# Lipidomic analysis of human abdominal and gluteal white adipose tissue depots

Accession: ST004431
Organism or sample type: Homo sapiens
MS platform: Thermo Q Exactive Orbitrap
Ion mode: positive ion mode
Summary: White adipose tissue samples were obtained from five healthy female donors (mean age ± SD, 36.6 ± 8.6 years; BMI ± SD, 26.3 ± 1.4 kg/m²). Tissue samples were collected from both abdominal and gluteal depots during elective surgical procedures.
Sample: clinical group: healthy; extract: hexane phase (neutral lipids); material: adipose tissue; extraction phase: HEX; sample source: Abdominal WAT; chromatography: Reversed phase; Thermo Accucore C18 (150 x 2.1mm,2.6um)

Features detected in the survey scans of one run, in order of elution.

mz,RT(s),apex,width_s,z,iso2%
378.9013,1837,9.0e4,37,-,-
263.1648,1845,9.9e4,109,-,-
557.4461,1848,9.4e4,21,-,-
270.2797,1850,1.6e5,341,-,-
604.5388,1850,1.1e5,29,-,-
363.1722,1850,9.0e4,50,-,-
299.1475,1850,8.7e4,29,-,-
672.7786,1853,1.1e5,244,-,-
329.2524,1856,1.1e5,127,-,-
876.7327,1856,8.8e4,53,-,-
311.2578,1858,1.8e5,500,-,-
538.8008,1858,1.4e5,355,-,-
343.1320,1858,1.0e5,37,-,-
507.8606,1858,9.8e4,90,-,-
754.6547,1858,8.8e4,19,-,-
468.3907,1861,4.1e5,571,-,-
285.2429,1861,2.3e5,527,-,-
279.1805,1861,1.2e5,133,-,-
377.3271,1861,1.2e5,322,-,-
464.9125,1861,9.5e4,93,-,-
808.7494,1861,8.5e4,16,-,-
252.2042,1861,8.4e4,35,-,-
342.8694,1864,3.2e5,439,-,-
344.8664,1864,2.0e5,428,-,-
612.1840,1864,1.4e5,428,-,-
686.4405,1864,1.3e5,250,-,-
799.6807,1864,7.9e4,16,-,-
493.3513,1866,1.6e5,423,-,-
388.2550,1866,9.3e4,98,-,-
331.0027,1869,5.1e5,482,-,-
328.0121,1869,1.8e5,463,-,-
261.0774,1869,1.7e5,341,-,-
454.2939,1869,1.2e5,218,-,-
544.4239,1869,9.3e4,40,-,-
257.1369,1869,9.0e4,42,-,-
450.8967,1872,1.1e5,175,-,-
518.3706,1872,9.2e4,104,-,-
557.4460,1872,8.7e4,45,-,-
425.2158,1874,3.7e5,447,-,-
394.3026,1874,2.3e5,431,-,-
522.3859,1874,9.2e4,27,-,-
441.2987,1877,7.2e5,415,-,-
333.3005,1877,9.9e4,109,-,-
698.5940,1877,9.8e4,42,-,-
596.4378,1877,8.7e4,82,-,-
363.1720,1877,8.1e4,19,-,-
412.8541,1880,3.9e5,409,-,-
429.2620,1880,1.8e5,420,-,-
284.9939,1880,1.6e5,366,-,-
272.2226,1880,1.0e5,170,-,-
508.3859,1880,9.7e4,21,-,-
754.6551,1880,8.2e4,24,-,-
550.2189,1880,7.4e4,21,-,-
452.3229,1882,8.6e5,587,-,-
616.8170,1882,2.5e5,260,-,-
455.3145,1882,1.6e5,401,-,-
674.7760,1882,1.2e5,290,-,-
289.1786,1882,1.2e5,293,-,-
470.3338,1882,9.3e4,40,-,-
310.2385,1882,8.7e4,27,-,-
286.9077,1885,9.2e4,24,-,-
553.4611,1888,1.2e5,279,-,-
260.9495,1888,9.7e4,74,-,-
287.2418,1888,9.0e4,35,-,-
371.1019,1888,8.8e4,19,-,-
327.2172,1888,8.7e4,27,-,-
275.2587,1890,1.9e5,492,-,-
285.2987,1890,9.4e4,24,-,-
263.0821,1890,8.3e4,21,-,-
442.3023,1893,2.3e5,415,-,-
252.2043,1893,8.8e4,48,-,-
426.2189,1893,8.3e4,11,-,-
866.7776,1896,9.2e4,104,-,-
299.2222,1898,9.5e4,16,-,-
932.7938,1898,9.2e4,35,-,-
919.8156,1901,1.1e5,35,-,-
844.7418,1901,1.0e5,29,-,-
614.5673,1901,9.5e4,58,-,-
343.1319,1901,9.1e4,24,-,-
604.7913,1903,1.6e5,322,-,-
625.8515,1903,9.8e4,64,-,-
478.1794,1903,9.6e4,11,-,-
931.8534,1903,9.3e4,21,-,-
310.2385,1903,8.7e4,21,-,-
469.3303,1906,2.8e5,415,-,-
257.1000,1906,1.1e5,322,-,-
528.4266,1906,1.1e5,104,-,-
475.3107,1906,1.0e5,106,-,-
297.2066,1906,8.7e4,21,-,-
420.3333,1906,8.4e4,32,-,-
935.8078,1906,7.7e4,19,-,-
750.7949,1909,2.6e5,212,-,-
488.9568,1909,1.4e5,236,-,-
631.8103,1909,1.2e5,274,-,-
923.7420,1909,1.0e5,48,-,-
712.6092,1909,9.8e4,64,-,-
288.9559,1909,9.8e4,42,-,-
514.8766,1909,9.6e4,27,-,-
521.3828,1911,2.5e5,463,1,-
684.8044,1911,2.2e5,223,-,-
432.3329,1911,1.2e5,363,-,-
351.2533,1911,9.8e4,333,-,-
767.7851,1911,9.4e4,21,-,-
287.2420,1911,9.2e4,45,-,-
335.2572,1911,8.6e4,64,-,-
329.2524,1911,8.4e4,29,-,-
354.8951,1914,4.1e5,282,-,-
571.4617,1914,1.3e5,379,-,-
556.9444,1914,9.9e4,48,-,-
518.8848,1914,9.8e4,27,-,-
337.2164,1914,8.9e4,40,-,-
698.5941,1914,8.8e4,13,-,-
615.4864,1914,8.4e4,16,-,-
313.3664,1917,1.4e5,484,-,-
390.3225,1917,9.8e4,27,-,-
356.2894,1917,8.5e4,24,-,-
452.3957,1919,3.7e5,592,-,-
480.8418,1919,3.1e5,335,-,-
410.8572,1922,6.2e5,412,-,-
570.4584,1922,3.9e5,590,-,-
614.8199,1922,3.9e5,271,-,-
820.7798,1922,1.4e5,183,-,-
293.1738,1922,1.2e5,327,-,-
740.7661,1922,1.1e5,165,-,-
742.7630,1922,1.1e5,151,-,-
497.4253,1922,1.0e5,50,-,-
299.2221,1922,9.9e4,16,-,-
459.3030,1922,8.2e4,13,-,-
685.4371,1925,2.6e5,412,-,-
348.9908,1925,2.2e5,355,-,-
606.7882,1925,1.4e5,301,-,-
325.2377,1925,9.7e4,27,-,-
808.7506,1925,8.8e4,56,-,-
285.2986,1925,8.8e4,21,-,-
263.1646,1925,8.6e4,32,-,-
429.2410,1927,6.9e5,290,-,-
381.2257,1927,1.2e5,266,-,-
328.0821,1930,3.5e5,468,-,-
644.4951,1930,1.3e5,390,-,-
448.3514,1930,9.5e4,66,-,-
371.3273,1930,8.2e4,27,-,-
352.8982,1933,1.2e6,327,-,-
393.2995,1933,8.8e5,415,-,-
548.8295,1933,3.0e5,298,-,-
385.1549,1933,1.8e5,325,-,-
429.8443,1933,1.0e5,32,-,-
286.9078,1933,8.8e4,21,-,-
478.8449,1935,5.0e5,325,-,-
682.8074,1935,3.2e5,239,-,-
265.2168,1935,2.2e5,527,-,-
818.7824,1935,2.1e5,207,-,-
430.2439,1935,2.0e5,263,-,-
659.2887,1935,1.9e5,335,-,-
752.7921,1935,1.7e5,212,-,-
268.1994,1935,1.6e5,492,-,-
335.2213,1935,1.2e5,330,-,-
725.6131,1935,1.0e5,32,-,-
932.8640,1935,9.9e4,56,-,-
619.3532,1935,9.1e4,21,-,-
557.4458,1935,8.8e4,27,-,-
614.5676,1935,8.5e4,45,-,-
546.8326,1938,4.6e5,317,-,-
886.7677,1938,1.2e5,170,-,-
954.7573,1938,1.1e5,135,-,-
420.9690,1938,1.1e5,109,-,-
341.2688,1938,7.9e4,19,-,-
736.6103,1941,9.6e4,98,-,-
866.7781,1941,8.5e4,43,-,-
439.8728,1943,1.2e5,271,-,-
251.1637,1946,1.1e5,119,-,-
437.8761,1949,3.5e5,466,-,-
505.8641,1949,3.2e5,338,-,-
349.0608,1949,2.6e5,412,-,-
641.8391,1949,2.5e5,250,-,-
888.7664,1949,2.2e5,327,-,-
569.4347,1949,2.1e5,244,-,-
893.8002,1949,1.8e5,482,-,-
335.1259,1951,1.7e6,420,1,-
573.8515,1951,2.8e5,279,-,-
709.8264,1951,2.5e5,117,-,-
777.8140,1951,1.6e5,247,-,-
845.8015,1951,1.5e5,128,-,-
343.1319,1951,1.2e5,21,-,-
304.3004,1954,1.7e6,532,1,-
488.8737,1954,1.5e6,239,-,-
326.3787,1954,1.5e6,582,1,-
556.8612,1954,1.3e6,199,1,34
624.8487,1954,1.1e6,194,-,-
692.8362,1954,9.2e5,162,-,-
760.8236,1954,8.2e5,69,-,-
259.1330,1954,6.4e5,109,-,-
828.8111,1954,6.1e5,61,-,-
490.8705,1954,4.6e5,231,-,-
332.3317,1954,3.6e5,524,-,-
626.8458,1954,3.5e5,170,-,-
343.2958,1954,3.2e5,522,-,-
694.8334,1954,3.2e5,117,-,-
762.8211,1954,2.6e5,109,-,-
311.9296,1954,2.6e5,154,-,-
350.9878,1954,2.1e5,374,-,-
417.3464,1954,2.1e5,239,-,-
391.1080,1954,2.0e5,396,-,-
342.3738,1954,1.7e5,439,-,-
425.1353,1954,1.2e5,74,-,-
258.1366,1954,1.2e5,223,-,-
303.1584,1954,9.6e4,69,-,-
383.2048,1957,1.4e6,24,1,-
872.8333,1957,1.1e6,8,-,-
447.9050,1957,1.0e6,29,-,-
270.9782,1957,8.3e5,21,-,-
668.8715,1957,7.9e5,8,-,-
515.8929,1957,7.8e5,16,-,-
583.8804,1957,7.7e5,13,-,-
423.1999,1957,7.3e5,253,1,-
451.2313,1957,6.9e5,199,1,-
379.9172,1957,6.4e5,24,-,-
651.8679,1957,5.8e5,13,-,-
299.1108,1957,5.1e5,290,-,-
787.8427,1957,4.9e5,13,-,-
719.8553,1957,4.8e5,13,-,-
896.7995,1957,4.5e5,13,-,-
964.7856,1957,4.5e5,13,-,-
855.8295,1957,4.3e5,11,-,-
474.9411,1957,4.3e5,16,-,-
923.8168,1957,3.7e5,11,-,-
1032.7726,1957,3.6e5,8,-,-
365.1061,1957,3.5e5,16,-,-
365.2781,1957,3.4e5,16,-,-
542.9288,1957,3.3e5,13,-,-
890.7811,1957,3.3e5,522,-,-
935.8075,1957,3.3e5,8,-,-
765.8382,1957,2.8e5,11,-,-
678.9033,1957,2.5e5,13,-,-
991.8044,1957,2.4e5,11,-,-
340.3580,1957,2.4e5,572,-,-
779.3462,1957,2.4e5,8,-,-
830.8088,1957,2.3e5,16,-,-
406.9534,1957,2.2e5,13,-,-
304.1549,1957,2.1e5,346,-,-
284.3317,1957,2.0e5,19,-,-
746.8912,1957,2.0e5,11,-,-
918.8115,1957,1.9e5,452,-,-
651.3363,1957,1.8e5,138,-,-
294.2410,1957,1.7e5,77,-,-
479.2628,1957,1.5e5,157,-,-
457.2775,1957,1.4e5,16,-,-
271.1894,1957,1.4e5,213,-,-
319.2252,1957,1.3e5,279,-,-
301.1629,1957,9.2e4,16,-,-
1110.7903,1959,1.4e6,11,-,-
446.8886,1959,1.3e6,11,-,-
804.8461,1959,1.2e6,11,-,-
736.8586,1959,1.2e6,11,-,-
256.9625,1959,1.1e6,16,-,-
514.8764,1959,9.9e5,11,-,-
378.9009,1959,9.9e5,11,-,-
940.8210,1959,9.2e5,8,-,-
1178.7781,1959,9.1e5,11,-,-
582.8637,1959,7.6e5,11,-,-
650.8511,1959,7.4e5,11,-,-
273.1678,1959,7.1e5,29,-,-
460.9253,1959,6.3e5,13,-,-
718.8387,1959,5.7e5,11,-,-
1008.8087,1959,5.6e5,8,-,-
528.9130,1959,5.4e5,13,-,-
596.9004,1959,5.3e5,13,-,-
351.1000,1959,4.9e5,22,1,-
786.8264,1959,4.8e5,8,-,-
854.8135,1959,4.2e5,11,-,-
664.8876,1959,3.9e5,13,-,-
922.8026,1959,3.4e5,8,-,-
392.9376,1959,3.3e5,13,-,-
732.8749,1959,3.3e5,11,-,-
610.9160,1959,3.2e5,13,-,-
259.1522,1959,2.6e5,35,-,-
800.8627,1959,2.4e5,11,-,-
317.1154,1959,2.0e5,22,-,-
257.1366,1959,2.0e5,24,-,-
261.1109,1959,1.7e5,210,-,-
600.8846,1959,1.7e5,14,-,-
315.1787,1959,1.4e5,14,-,-
331.2099,1959,1.1e5,19,-,-
333.2042,1959,8.7e4,22,-,-
300.8960,1962,1.6e6,14,-,-
368.8835,1962,1.4e6,16,-,-
436.8714,1962,1.4e6,16,-,-
504.8592,1962,1.1e6,16,-,-
572.8469,1962,9.3e5,14,-,-
640.8344,1962,7.3e5,14,-,-
708.8215,1962,5.5e5,14,-,-
776.8090,1962,4.9e5,14,-,-
272.9451,1962,4.1e5,24,-,-
844.7961,1962,4.1e5,11,-,-
912.7833,1962,3.2e5,11,-,-
408.9204,1962,2.5e5,22,-,-
399.1789,1962,2.3e5,16,-,-
340.9323,1962,2.0e5,30,-,-
807.8231,1962,1.8e5,11,-,-
612.8826,1962,1.6e5,16,-,-
261.1314,1962,1.2e5,19,-,-
476.9082,1965,1.7e5,24,-,-
748.8570,1965,1.2e5,14,-,-
544.8953,1967,1.8e5,22,-,-
816.8461,1967,1.1e5,11,-,-
442.8281,1970,2.5e5,19,-,-
510.8161,1970,1.9e5,16,-,-
578.8038,1970,1.7e5,16,-,-
646.7901,1970,1.2e5,13,-,-
714.7791,1970,1.1e5,13,-,-
482.8655,1970,1.1e5,13,-,-
254.1394,1970,1.1e5,41,-,-
550.8529,1970,1.1e5,16,-,-
618.8403,1970,9.3e4,14,-,-
652.7487,1970,5.3e4,11,-,-
290.8674,1970,4.9e4,11,-,-
306.8526,1973,4.0e5,22,-,-
374.8402,1973,2.7e5,16,-,-
414.8777,1973,1.3e5,19,-,-
448.7847,1973,8.4e4,14,-,-
673.4270,1973,6.0e4,41,-,-
837.7752,1973,5.1e4,90,-,-
611.7898,1973,4.6e4,11,-,-
284.1946,1973,3.6e4,52,-,-
284.8706,1975,3.2e5,22,-,-
424.8981,1975,2.1e5,25,-,-
492.8857,1975,1.7e5,16,-,-
498.8424,1975,1.6e5,19,-,-
404.8205,1975,1.5e5,19,-,-
346.8894,1975,1.4e5,22,-,-
566.8300,1975,1.3e5,16,-,-
352.8460,1975,1.2e5,19,-,-
426.8026,1975,1.1e5,16,-,-
634.8177,1975,9.6e4,14,-,-
572.7865,1975,8.1e4,14,-,-
420.8348,1975,7.1e4,16,-,-
691.0371,1975,6.8e4,33,-,-
691.2376,1975,6.6e4,30,-,-
488.8225,1975,6.5e4,11,-,-
629.4010,1975,6.3e4,19,-,-
638.4061,1975,6.2e4,11,-,-
322.8266,1975,6.1e4,16,-,-
586.2080,1975,6.0e4,27,-,-
682.2318,1975,5.3e4,49,-,-
815.2623,1975,4.5e4,11,-,-
614.5037,1975,4.3e4,63,-,-
780.6358,1975,4.1e4,79,-,-
262.8887,1978,2.4e5,30,-,-
430.8547,1978,2.1e5,25,-,-
278.9017,1978,1.6e5,25,-,-
382.8383,1978,1.2e5,25,-,-
504.7992,1978,9.9e4,19,-,-
664.8222,1978,6.5e4,41,-,-
708.6471,1978,6.4e4,36,-,-
608.2210,1978,6.4e4,44,-,-
538.8792,1978,6.0e4,16,-,-
615.5585,1978,5.9e4,71,-,-
647.0106,1978,5.6e4,22,-,-
700.0428,1978,5.6e4,33,-,-
510.7556,1978,5.4e4,14,-,-
330.8637,1978,5.4e4,19,-,-
612.8234,1978,5.1e4,11,-,-
261.0930,1978,5.0e4,63,-,-
699.8422,1978,4.9e4,49,-,-
544.3880,1978,3.9e4,46,-,-
656.5501,1978,3.7e4,22,-,-
436.8111,1981,1.3e5,22,-,-
476.8489,1981,7.5e4,25,-,-
470.8921,1981,7.0e4,27,-,-
623.0636,1981,6.9e4,44,-,-
593.5458,1981,6.6e4,60,-,-
544.8362,1981,6.3e4,19,-,-
638.2056,1981,5.8e4,19,-,-
630.4015,1981,5.8e4,84,-,-
656.0162,1981,5.7e4,19,-,-
593.3789,1981,5.6e4,44,3,-
270.9718,1981,5.3e4,25,-,-
645.0766,1981,5.0e4,47,-,-
690.8341,1981,4.6e4,16,-,-
446.8286,1981,4.2e4,14,-,-
622.8442,1981,3.9e4,17,-,-
368.8233,1984,2.0e5,30,-,-
402.9037,1984,1.1e5,44,-,-
420.7845,1984,8.5e4,30,-,-
622.8963,1984,7.6e4,63,3,-
566.7700,1984,6.9e4,22,-,-
644.9089,1984,5.9e4,68,3,-
628.8004,1984,5.6e4,19,-,-
717.6533,1984,5.5e4,36,-,-
378.8408,1984,5.3e4,36,-,-
482.8052,1984,5.2e4,19,-,-
735.0634,1984,4.8e4,33,-,-
540.7350,1984,4.6e4,11,-,-
726.4589,1984,4.6e4,30,-,-
341.8623,1984,3.8e4,19,-,-
562.7167,1984,3.6e4,11,-,-
310.2389,1984,3.6e4,19,-,-
346.8413,1986,1.1e5,41,-,-
655.8163,1986,6.1e4,52,-,-
744.0694,1986,4.9e4,30,-,-
414.8176,1986,4.1e4,19,-,-
